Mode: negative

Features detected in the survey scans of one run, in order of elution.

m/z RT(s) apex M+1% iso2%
215.866 462 7.1e0 - -
1884.951 462 2.0e0 - -
187.981 462 9.1e0 - -
147.891 462 6.1e0 - -
151.921 462 5.1e0 - -
143.864 463 4.1e0 - -
137.902 463 3.0e0 - -
125.874 463 2.6e1 - -
706.568 463 2.0e0 - -
159.861 464 6.1e0 - -
118.995 464 8.1e0 - -
342.834 464 3.0e0 - -
329.228 464 2.0e0 - -
631.206 464 2.0e0 - -
141.867 465 6.1e0 - -
161.898 465 2.0e0 - -
145.941 465 7.4e0 - -
469.781 465 7.0e0 - -
151.880 465 5.1e0 - -
146.936 466 1.3e1 - -
145.928 466 1.0e1 - -
134.993 466 1.0e1 - -
183.868 466 3.0e0 - -
727.245 466 2.0e0 - -
100.934 467 2.2e1 - -
114.939 467 1.4e1 - -
103.921 467 1.3e1 - -
144.920 467 9.1e0 - -
127.872 467 1.8e1 - -
378.763 468 5.1e0 - -
162.982 468 1.1e1 - -
101.940 468 1.0e1 - -
112.988 468 9.1e0 - -
206.842 468 2.0e0 - -
189.865 469 3.0e0 - -
151.874 469 3.0e0 - -
178.980 469 1.2e1 - -
197.799 469 4.1e0 - -
114.930 470 1.0e1 - -
123.903 470 7.1e0 - -
512.635 470 3.0e0 - -
173.875 470 1.2e1 - -
126.884 470 4.1e0 - -
134.898 471 1.5e1 - -
157.870 471 5.1e0 - -
215.872 472 7.1e0 - -
162.930 472 6.1e0 - -
125.930 472 1.1e1 - -
156.897 472 3.0e0 - -
218.864 473 8.1e0 - -
730.043 473 5.1e0 - -
153.872 473 3.0e0 - -
176.862 474 7.1e0 - -
112.994 474 5.1e0 - -
469.788 474 5.1e0 - -
206.975 474 1.7e1 - -
335.803 474 3.0e0 - -
160.837 475 9.1e0 - -
151.874 475 5.1e0 - -
143.986 475 4.1e0 - -
171.932 475 3.2e0 - -
162.983 475 1.1e1 - -
118.991 475 1.0e1 - -
150.911 475 5.1e0 - -
105.931 475 2.0e0 - -
190.921 476 1.1e1 - -
130.897 476 4.1e0 - -
262.805 476 3.0e0 - -
104.934 476 3.0e0 - -
129.865 476 3.0e0 - -
199.889 476 2.0e0 - -
217.863 477 1.4e1 - -
172.825 477 6.8e0 - -
146.941 477 1.7e1 - -
127.872 477 1.7e1 - -
227.804 477 4.1e0 - -
117.927 478 1.9e1 - -
263.870 478 5.1e0 - -
171.903 478 3.0e0 - -
135.901 478 1.2e1 - -
183.013 478 1.2e1 - -
1205.316 478 2.0e0 - -
102.948 479 2.1e1 - -
119.913 479 5.1e0 - -
114.934 479 1.1e1 - -
218.869 479 1.0e1 - -
122.899 479 5.1e0 - -
132.869 480 5.1e0 - -
133.013 480 3.0e0 - -
170.879 480 2.0e0 - -
199.802 480 2.0e0 - -
206.978 481 1.6e1 - -
206.834 481 3.0e0 - -
127.869 482 2.0e1 - -
158.879 482 5.7e0 - -
162.984 482 1.2e1 - -
151.879 482 4.1e0 - -
178.849 482 3.4e0 - -
379.797 483 7.1e0 - -
540.726 483 2.0e0 - -
